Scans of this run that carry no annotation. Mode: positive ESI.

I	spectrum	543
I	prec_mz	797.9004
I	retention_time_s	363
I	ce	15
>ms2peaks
795.405=588
794.763=512
794.718=546
790.659=504
784.366=588
782.178=764
780.644=529
778.585=840
763.655=747
756.371=487
709.596=697
673.317=848
669.697=655
653.295=646
619.301=512
555.059=579
552.689=462
442.303=453
415.760=596
339.175=428
298.944=999
121.086=638
//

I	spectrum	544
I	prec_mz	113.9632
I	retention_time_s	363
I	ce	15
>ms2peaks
63.246=615
61.571=999
//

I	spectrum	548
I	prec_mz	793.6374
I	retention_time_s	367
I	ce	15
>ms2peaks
793.642=999
792.076=257
791.960=153
791.759=249
791.646=391
791.538=157
791.096=176
790.625=228
789.850=183
782.263=149
769.415=145
758.957=163
753.976=159
745.767=275
741.275=204
739.592=202
719.188=161
711.099=160
392.198=160
258.159=141
110.072=260
86.096=193
//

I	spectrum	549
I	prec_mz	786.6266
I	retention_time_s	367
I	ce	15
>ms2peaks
784.976=620
784.842=999
784.628=878
777.247=449
772.395=424
765.748=358
760.398=656
745.248=373
743.026=767
733.139=424
728.909=368
719.037=358
707.310=505
706.391=469
682.879=459
682.545=393
627.319=382
593.325=363
419.078=545
184.072=545
110.071=655
70.065=382
//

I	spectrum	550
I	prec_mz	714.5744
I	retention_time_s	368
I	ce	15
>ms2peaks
712.498=440
710.367=657
707.699=505
700.902=999
699.175=382
693.687=514
693.043=434
690.054=674
682.006=415
647.311=679
635.982=365
634.827=451
614.860=365
567.296=422
557.812=440
523.540=685
509.777=371
403.908=480
402.703=371
167.081=365
110.071=508
86.097=712
//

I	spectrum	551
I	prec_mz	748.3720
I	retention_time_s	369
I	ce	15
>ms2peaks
746.382=978
746.135=896
745.328=491
744.375=718
740.371=633
740.069=469
724.976=874
723.790=678
718.316=740
715.325=554
688.362=878
688.340=574
648.658=757
645.638=740
634.591=712
608.736=508
250.160=469
240.134=525
169.137=760
150.065=554
86.097=999
84.082=779
//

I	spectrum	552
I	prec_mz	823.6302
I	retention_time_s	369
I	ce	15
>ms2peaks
817.297=612
807.910=547
807.392=832
806.031=999
804.997=582
800.406=559
793.211=642
775.240=654
770.097=589
765.449=547
758.803=540
755.137=571
687.848=731
635.586=606
635.079=696
634.828=820
623.322=744
339.395=606
234.123=576
169.132=565
129.102=559
120.081=992
//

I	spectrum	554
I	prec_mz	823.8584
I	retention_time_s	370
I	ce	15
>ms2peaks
821.971=844
821.745=583
811.487=844
810.013=575
808.163=378
807.731=332
794.713=395
788.691=374
781.301=999
776.808=415
765.649=483
758.804=348
751.384=391
621.566=474
382.045=395
336.409=344
217.082=441
197.224=332
191.032=361
176.176=500
148.164=407
110.070=550
//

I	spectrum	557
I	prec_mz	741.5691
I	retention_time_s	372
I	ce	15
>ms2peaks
739.935=879
715.791=508
705.793=849
703.839=895
687.328=379
668.580=493
667.337=621
664.702=356
629.316=440
617.309=531
589.286=399
587.790=713
557.776=470
548.283=402
465.741=432
438.164=447
378.374=508
312.141=371
234.124=432
120.079=999
110.070=534
86.096=991
//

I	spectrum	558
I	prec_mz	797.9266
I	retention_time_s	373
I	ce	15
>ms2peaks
782.293=999
780.362=376
777.778=395
777.006=469
776.878=592
759.387=370
747.616=450
742.930=518
706.399=555
705.158=456
702.974=432
679.089=561
678.366=358
646.750=376
550.243=364
531.223=370
512.761=456
187.145=413
136.075=734
126.056=358
120.082=829
86.097=698
//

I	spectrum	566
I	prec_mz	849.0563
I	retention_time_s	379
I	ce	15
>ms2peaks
847.410=655
847.201=437
847.073=425
846.971=452
846.866=434
846.454=742
846.111=510
845.324=443
845.244=415
845.122=565
840.042=999
833.023=428
828.416=495
136.075=717
133.022=472
129.102=802
120.081=886
110.070=716
105.870=739
84.080=582
56.053=503
51.030=629
//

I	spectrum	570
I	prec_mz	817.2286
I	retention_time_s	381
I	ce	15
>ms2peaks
807.572=448
807.009=431
801.431=689
796.419=402
790.091=413
766.713=385
758.168=999
757.309=425
749.659=373
735.840=505
730.018=408
716.342=649
715.679=769
681.830=419
647.324=379
646.471=477
619.308=505
608.286=528
536.312=413
527.768=344
136.073=505
93.045=385
//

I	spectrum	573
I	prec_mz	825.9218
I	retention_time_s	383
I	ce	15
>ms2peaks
816.426=999
814.358=719
808.453=551
790.761=681
789.252=840
778.254=794
777.385=579
748.400=915
733.844=635
657.493=934
622.680=747
576.506=570
542.297=635
529.132=570
519.702=607
464.242=570
437.210=691
394.139=570
231.738=784
217.138=765
129.101=681
120.080=747
//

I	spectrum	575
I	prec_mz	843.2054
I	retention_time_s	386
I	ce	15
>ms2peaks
837.456=749
801.086=638
791.066=736
784.168=846
738.351=999
720.613=791
695.267=708
632.396=611
626.646=943
610.627=597
599.974=611
593.064=777
591.774=583
582.322=597
555.427=930
547.259=569
508.724=791
459.194=583
224.118=666
155.081=652
129.103=999
110.072=638
//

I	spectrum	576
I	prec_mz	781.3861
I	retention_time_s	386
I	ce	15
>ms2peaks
765.010=670
725.364=602
700.328=999
687.545=545
660.097=738
651.322=602
646.805=613
641.994=602
619.785=568
583.310=602
581.066=761
561.388=545
539.042=590
465.741=625
448.723=897
437.256=539
422.169=658
305.166=590
184.072=557
138.067=727
129.102=590
86.096=704
//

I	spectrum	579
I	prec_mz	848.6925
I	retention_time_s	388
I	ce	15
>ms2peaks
845.569=457
845.115=457
842.245=774
838.420=894
834.617=504
830.765=910
830.237=476
829.390=534
823.464=921
820.171=507
810.975=999
803.310=535
740.660=453
729.661=465
723.299=604
708.370=480
689.333=566
677.959=612
605.921=449
120.081=751
86.097=468
84.045=557
//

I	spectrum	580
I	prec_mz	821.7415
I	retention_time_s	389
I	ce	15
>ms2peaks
820.154=400
820.097=419
819.317=448
793.153=586
782.283=517
759.806=710
754.791=365
750.130=503
725.923=531
709.120=551
704.359=441
569.816=324
483.257=351
446.167=324
420.374=338
389.733=420
193.147=365
159.092=427
142.064=324
136.090=365
120.082=999
84.079=351
//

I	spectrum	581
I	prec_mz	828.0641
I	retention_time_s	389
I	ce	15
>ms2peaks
819.407=546
816.753=618
806.749=679
796.648=587
796.407=587
781.677=947
779.072=618
777.364=484
773.692=628
678.876=834
589.794=628
565.171=536
556.693=525
500.896=855
499.241=639
466.154=505
453.224=484
452.253=546
382.652=999
171.981=484
129.101=979
86.034=536
//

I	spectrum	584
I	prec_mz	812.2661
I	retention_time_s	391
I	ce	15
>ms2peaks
808.951=531
806.144=560
798.406=652
439.797=934
323.334=653
196.772=760
185.843=671
160.806=913
157.001=763
148.925=611
121.953=656
116.057=784
105.894=543
99.878=594
91.005=626
87.032=653
83.898=999
72.931=605
71.061=617
64.952=543
62.912=719
60.000=525
//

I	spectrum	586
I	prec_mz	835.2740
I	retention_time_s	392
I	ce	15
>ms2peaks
833.282=676
828.049=481
822.068=490
808.575=629
777.412=509
767.791=518
763.690=999
757.422=638
753.389=897
748.022=786
742.220=897
714.916=426
680.673=481
655.640=398
648.153=768
645.777=416
607.713=796
585.305=481
481.244=435
383.829=713
354.139=435
280.164=537
//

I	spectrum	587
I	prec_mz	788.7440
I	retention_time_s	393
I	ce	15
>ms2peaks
781.089=632
776.993=723
776.419=678
768.709=964
763.584=827
757.159=838
712.868=700
706.590=953
705.996=666
671.624=574
669.706=689
633.908=551
616.797=517
484.789=494
450.750=620
433.747=746
320.213=769
294.964=999
185.072=609
184.072=758
110.076=517
84.080=804
//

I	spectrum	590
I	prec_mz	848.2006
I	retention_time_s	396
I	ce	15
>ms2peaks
845.785=816
845.317=698
844.875=479
841.413=465
837.045=460
836.391=873
829.311=430
825.311=646
821.176=638
818.489=709
807.126=432
790.394=517
782.507=797
742.155=632
430.861=490
122.938=605
109.916=676
90.001=616
86.944=999
85.973=635
74.902=756
56.058=550
//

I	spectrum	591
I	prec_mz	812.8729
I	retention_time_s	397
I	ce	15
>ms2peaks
811.171=590
810.518=830
810.205=377
804.072=322
775.336=830
762.479=572
760.988=432
748.707=520
748.689=466
707.366=444
703.159=326
697.520=614
691.261=390
687.841=330
331.858=999
254.126=495
239.102=322
197.130=406
184.073=346
136.073=624
130.064=318
110.068=381
//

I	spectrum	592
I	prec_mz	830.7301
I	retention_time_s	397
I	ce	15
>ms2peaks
828.207=522
793.782=449
793.260=898
791.264=403
790.263=586
784.357=486
749.578=422
702.352=632
697.104=798
636.523=614
621.567=422
615.804=980
584.182=513
487.772=403
429.157=660
405.151=724
381.109=861
365.066=999
275.960=495
257.104=440
175.083=449
170.061=522
//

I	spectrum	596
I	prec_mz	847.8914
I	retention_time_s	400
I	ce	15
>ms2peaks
846.282=549
840.388=617
827.425=844
824.190=769
821.130=999
812.834=665
751.365=325
750.617=340
644.482=342
567.300=681
355.294=317
336.391=412
240.767=317
156.044=354
125.152=377
120.079=345
119.126=444
82.064=617
72.937=358
60.968=611
56.939=369
50.938=576
//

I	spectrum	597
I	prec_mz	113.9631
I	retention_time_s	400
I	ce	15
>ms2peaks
98.229=601
85.627=999
79.272=91
//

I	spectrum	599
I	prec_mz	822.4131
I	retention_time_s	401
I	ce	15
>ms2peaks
815.984=668
813.730=371
813.373=954
811.081=402
808.626=996
804.151=483
798.861=452
780.103=361
772.479=338
764.064=462
763.157=375
762.068=719
760.565=547
746.651=402
719.527=918
185.774=759
153.960=999
129.102=645
120.079=462
86.096=344
84.084=403
84.081=365
//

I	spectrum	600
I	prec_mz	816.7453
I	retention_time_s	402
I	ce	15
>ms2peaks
799.391=524
773.782=281
769.790=702
737.613=444
724.159=243
720.119=197
707.229=498
702.087=270
672.015=216
641.351=386
616.682=193
580.266=235
548.919=224
475.894=185
364.703=208
268.914=999
239.152=259
211.107=193
199.070=208
110.071=340
90.976=212
86.096=278
//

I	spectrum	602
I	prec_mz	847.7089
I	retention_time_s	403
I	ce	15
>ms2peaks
839.848=851
839.500=681
830.923=533
827.172=753
823.654=478
820.504=899
820.155=490
811.638=462
807.317=466
457.406=880
275.343=583
243.286=522
163.859=520
145.121=542
68.925=551
65.033=688
60.044=464
58.049=457
55.996=464
54.051=937
54.041=738
51.024=999
//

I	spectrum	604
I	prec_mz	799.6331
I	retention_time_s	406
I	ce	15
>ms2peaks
753.640=549
736.662=538
716.343=999
708.330=735
701.017=834
688.837=878
647.281=582
629.259=648
624.353=691
612.320=604
589.787=615
577.639=527
563.320=527
541.215=571
471.252=659
469.287=560
274.180=669
234.099=560
209.103=626
151.066=516
120.082=659
110.071=845
//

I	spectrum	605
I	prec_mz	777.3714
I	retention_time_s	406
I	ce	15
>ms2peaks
770.045=582
751.359=426
723.349=999
722.388=348
706.897=981
692.378=426
686.004=434
642.637=747
636.271=417
627.781=382
597.500=382
552.290=617
519.294=348
476.739=643
444.712=408
432.108=365
414.150=460
184.144=417
184.118=391
159.075=487
119.050=374
93.047=356
//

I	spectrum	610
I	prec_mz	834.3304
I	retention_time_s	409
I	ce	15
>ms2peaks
823.904=815
821.033=491
815.773=850
802.087=412
793.783=527
793.763=482
715.333=412
713.361=815
653.499=438
642.574=736
634.574=622
564.384=421
536.068=377
499.260=403
456.951=500
275.712=999
259.102=377
244.165=473
104.051=394
87.939=605
86.900=587
84.045=412
//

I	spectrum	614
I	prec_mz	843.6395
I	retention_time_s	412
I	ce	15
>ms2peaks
839.786=521
839.349=259
825.985=391
824.519=446
820.323=305
817.720=450
810.013=999
809.962=306
806.213=202
728.696=230
709.595=268
701.322=345
588.895=482
502.247=241
429.393=303
245.963=349
135.055=269
117.003=507
89.919=328
82.925=198
74.912=236
69.886=253
//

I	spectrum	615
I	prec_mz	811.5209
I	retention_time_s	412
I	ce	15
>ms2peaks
806.674=360
805.852=280
803.039=242
799.385=160
798.132=156
788.556=132
784.727=130
777.017=188
774.745=172
758.752=328
739.718=198
718.687=156
634.824=130
595.293=136
581.315=172
494.298=150
276.236=240
206.102=196
184.074=999
129.100=228
110.071=256
86.096=330
//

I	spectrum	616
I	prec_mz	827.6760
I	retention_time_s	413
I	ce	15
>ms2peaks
823.996=317
817.543=639
812.646=202
785.391=263
772.732=361
767.010=303
754.393=321
743.976=556
732.051=487
731.204=245
727.369=317
722.133=310
711.366=400
703.077=256
672.225=195
667.727=202
663.244=180
594.233=307
556.985=177
528.600=303
278.792=999
120.084=242
//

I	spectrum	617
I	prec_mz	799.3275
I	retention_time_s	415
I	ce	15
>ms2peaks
770.085=537
752.349=549
738.068=562
713.228=537
713.128=837
708.409=537
700.135=587
658.785=537
658.676=861
653.409=575
615.277=649
607.344=799
572.330=549
552.777=587
485.238=587
483.737=999
437.177=724
406.199=575
356.160=699
336.104=562
112.088=662
84.080=762
//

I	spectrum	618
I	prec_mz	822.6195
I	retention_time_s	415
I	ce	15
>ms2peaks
799.376=450
797.374=549
796.379=527
782.768=516
779.047=549
777.372=779
750.831=659
711.717=999
656.651=450
649.671=516
642.367=450
623.328=538
568.096=571
556.945=637
552.799=450
523.266=604
297.157=593
289.680=670
261.134=450
261.119=472
167.115=549
86.095=702
//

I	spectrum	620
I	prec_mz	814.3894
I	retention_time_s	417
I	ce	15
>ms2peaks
807.923=302
807.119=506
800.730=644
799.370=667
786.818=315
781.267=999
617.911=637
359.436=312
302.197=398
237.887=367
199.035=423
184.071=408
125.111=463
118.886=586
90.003=382
89.922=760
80.942=597
73.920=357
68.903=956
66.961=569
51.964=405
50.081=883
//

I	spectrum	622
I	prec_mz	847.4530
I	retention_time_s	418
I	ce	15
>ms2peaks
842.977=859
837.294=754
836.384=508
832.075=619
821.690=608
809.850=491
806.146=508
805.409=514
784.121=636
780.109=564
713.785=670
712.632=999
708.636=407
696.017=407
632.643=452
623.923=447
582.272=430
354.228=419
266.300=619
256.089=435
136.077=471
86.096=592
//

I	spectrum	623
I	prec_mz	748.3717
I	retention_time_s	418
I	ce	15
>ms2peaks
746.741=403
722.298=340
715.458=296
687.286=129
685.004=104
648.169=184
612.873=107
605.134=129
598.282=99
528.733=266
523.260=129
510.752=122
451.267=355
368.333=388
323.663=139
296.079=301
176.102=109
173.211=999
171.138=119
136.075=196
120.082=117
86.098=112
//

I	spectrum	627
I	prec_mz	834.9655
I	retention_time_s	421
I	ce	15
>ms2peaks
832.835=669
823.584=430
788.115=876
785.221=484
772.849=446
765.815=507
752.373=400
730.600=400
675.786=407
667.088=331
645.302=453
608.199=338
586.336=446
493.023=845
356.291=369
353.106=453
315.087=569
251.110=323
181.065=369
119.047=476
94.899=999
86.096=322
//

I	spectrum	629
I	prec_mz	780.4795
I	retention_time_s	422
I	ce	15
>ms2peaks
777.993=378
776.829=244
740.085=999
739.675=298
730.661=420
721.909=658
712.358=238
710.313=347
694.352=323
693.342=603
650.865=414
633.991=262
599.505=262
554.452=347
452.833=225
383.349=518
239.141=372
198.113=231
131.085=262
113.073=292
110.073=236
110.069=263
//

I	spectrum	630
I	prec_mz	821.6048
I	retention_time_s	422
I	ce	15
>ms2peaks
818.972=999
797.390=917
782.282=440
771.902=733
770.966=926
724.333=449
702.352=403
692.370=559
677.026=532
634.101=596
621.297=678
602.266=550
600.991=440
586.659=458
577.756=440
559.104=660
421.888=770
389.163=477
382.339=422
326.652=440
234.126=422
79.074=541
//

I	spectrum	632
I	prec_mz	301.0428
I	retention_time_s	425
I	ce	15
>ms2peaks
301.042=436
236.057=999
205.063=401
164.152=467
146.094=264
138.879=345
131.908=390
114.865=467
113.148=649
92.107=943
86.948=330
83.986=269
79.097=497
73.971=284
72.075=572
71.101=345
71.070=481
70.996=664
70.880=877
70.010=274
69.071=766
57.981=279
//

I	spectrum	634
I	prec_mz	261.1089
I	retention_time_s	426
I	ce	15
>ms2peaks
214.785=999
203.868=112
202.911=168
196.917=123
185.129=129
172.905=84
167.823=118
163.937=107
162.107=79
151.925=88
151.920=356
151.897=79
148.112=112
141.863=95
135.104=180
133.066=135
129.901=79
127.847=101
95.134=191
77.931=184
77.922=84
//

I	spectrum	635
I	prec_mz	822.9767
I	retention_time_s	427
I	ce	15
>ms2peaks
817.808=444
807.898=511
804.680=655
803.880=433
795.343=633
791.886=477
770.591=888
754.022=644
738.023=433
666.345=999
663.981=500
561.329=755
551.304=444
538.210=433
484.255=455
419.935=855
217.081=588
208.104=500
187.143=477
185.054=488
171.076=488
124.040=644
//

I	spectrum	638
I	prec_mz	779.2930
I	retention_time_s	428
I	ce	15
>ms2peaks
777.382=466
777.160=434
772.029=528
768.713=711
758.003=565
757.058=580
733.485=429
721.483=403
710.716=805
674.668=962
483.472=455
377.293=481
347.107=570
340.877=398
200.227=455
188.096=811
136.989=539
120.080=533
116.867=659
98.905=884
88.889=534
73.068=999
//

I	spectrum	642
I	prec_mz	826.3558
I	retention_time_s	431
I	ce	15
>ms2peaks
819.384=884
718.870=999
715.365=494
705.526=425
693.348=551
680.547=528
663.649=482
654.333=402
653.320=505
649.086=551
632.123=402
556.304=666
531.465=528
490.271=459
469.921=459
306.193=425
269.149=517
231.077=413
169.060=413
129.101=861
119.083=471
84.042=562
//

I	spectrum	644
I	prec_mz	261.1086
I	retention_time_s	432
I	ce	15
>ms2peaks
253.090=160
251.008=141
208.772=189
207.858=192
204.140=202
198.077=147
194.016=170
182.109=272
169.880=144
151.924=118
146.990=115
134.010=128
132.984=163
130.982=115
122.066=183
120.931=183
95.004=999
89.031=199
87.960=320
77.072=250
72.096=163
66.892=144
//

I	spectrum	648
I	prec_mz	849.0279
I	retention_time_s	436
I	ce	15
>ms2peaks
849.030=811
837.458=528
822.385=905
821.432=471
820.740=452
818.177=613
800.098=434
789.060=490
765.342=613
737.058=462
728.135=754
724.343=481
697.018=698
687.365=443
642.306=999
614.303=443
454.192=415
306.113=462
235.758=481
152.098=519
142.121=443
129.101=923
//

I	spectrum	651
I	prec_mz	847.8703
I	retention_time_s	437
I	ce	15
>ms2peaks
845.054=679
844.394=382
837.077=417
834.411=445
825.584=394
819.940=788
812.044=451
808.716=308
806.777=936
805.747=811
792.521=382
745.845=999
738.679=611
737.517=537
736.876=502
701.682=308
514.952=451
332.146=342
313.962=342
296.157=320
191.910=303
84.080=291
//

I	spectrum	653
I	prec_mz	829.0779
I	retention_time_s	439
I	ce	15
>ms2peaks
817.265=624
791.693=458
790.767=500
720.913=416
716.360=999
688.700=555
687.624=444
686.790=694
672.337=541
669.478=444
666.299=458
608.788=708
598.364=486
584.289=736
576.602=569
540.309=749
505.854=541
351.283=472
322.123=458
209.095=624
181.088=541
169.130=444
//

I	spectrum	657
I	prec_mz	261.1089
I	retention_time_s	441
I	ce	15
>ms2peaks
261.107=190
246.182=84
219.883=127
210.047=223
209.134=173
204.055=84
188.048=173
186.916=206
186.042=162
184.900=123
178.854=89
160.070=179
154.892=117
141.053=999
136.077=218
118.964=128
55.932=78
//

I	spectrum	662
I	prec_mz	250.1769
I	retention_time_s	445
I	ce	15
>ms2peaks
227.242=211
190.934=199
183.799=190
171.041=133
149.906=304
134.058=225
132.902=184
116.927=199
96.048=168
92.982=133
88.005=147
82.868=311
81.955=140
73.891=206
71.899=482
69.950=185
64.086=166
63.896=222
63.029=212
56.923=999
53.964=182
51.041=241
//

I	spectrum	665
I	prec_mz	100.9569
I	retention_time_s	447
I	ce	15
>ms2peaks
90.300=999
81.913=208
//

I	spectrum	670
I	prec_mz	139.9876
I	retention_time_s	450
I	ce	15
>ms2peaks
101.957=84
100.954=100
98.962=79
91.052=121
61.022=999
//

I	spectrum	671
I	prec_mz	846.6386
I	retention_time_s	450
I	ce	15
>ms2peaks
808.386=925
775.183=679
747.329=900
742.275=617
735.372=555
690.587=506
674.139=407
639.430=444
601.907=567
578.824=641
555.040=703
524.406=419
481.911=691
423.771=419
414.194=493
360.158=579
354.192=506
198.085=679
169.077=654
167.094=728
160.097=567
149.984=999
//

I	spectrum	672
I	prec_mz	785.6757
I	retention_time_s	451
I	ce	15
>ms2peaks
777.411=107
770.599=42
769.586=100
725.492=29
693.372=26
690.807=27
644.605=37
543.229=33
524.370=29
501.127=26
496.254=26
468.703=31
448.278=78
362.246=31
349.967=44
312.872=26
266.869=189
235.104=40
185.077=98
184.074=999
124.996=63
86.097=36
//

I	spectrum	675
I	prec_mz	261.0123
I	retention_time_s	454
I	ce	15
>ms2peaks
261.015=500
232.850=526
225.869=500
210.778=552
203.865=920
180.945=605
178.909=368
151.923=552
140.924=394
134.020=605
126.947=447
126.159=999
119.955=552
112.992=500
73.012=500
55.934=368
//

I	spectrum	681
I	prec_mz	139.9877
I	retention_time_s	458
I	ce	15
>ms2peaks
114.274=529
105.684=485
98.961=999
//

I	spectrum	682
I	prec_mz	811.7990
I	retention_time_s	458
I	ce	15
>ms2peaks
800.391=62
781.570=87
754.359=168
746.145=77
719.500=87
719.330=89
708.288=74
691.959=103
645.947=79
609.287=60
566.738=60
428.457=60
425.846=79
425.236=70
286.099=64
265.334=74
184.074=650
114.095=72
103.058=77
94.063=999
86.096=106
84.079=87
//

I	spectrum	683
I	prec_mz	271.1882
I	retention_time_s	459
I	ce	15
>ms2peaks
271.188=999
250.043=101
231.909=116
208.086=71
184.086=85
159.085=96
155.857=146
144.954=146
133.904=84
131.072=71
118.921=131
117.879=90
100.951=86
99.970=76
93.973=140
//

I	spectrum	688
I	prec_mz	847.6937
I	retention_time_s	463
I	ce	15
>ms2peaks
801.879=463
782.565=518
773.404=963
727.353=445
723.495=272
721.479=309
703.817=854
694.352=372
663.876=309
653.338=627
618.318=272
617.774=590
615.296=272
602.685=327
496.569=999
489.232=336
464.301=291
273.049=400
245.077=454
234.101=400
183.148=336
84.083=345
//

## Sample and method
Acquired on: Waters SYNAPT G2-S
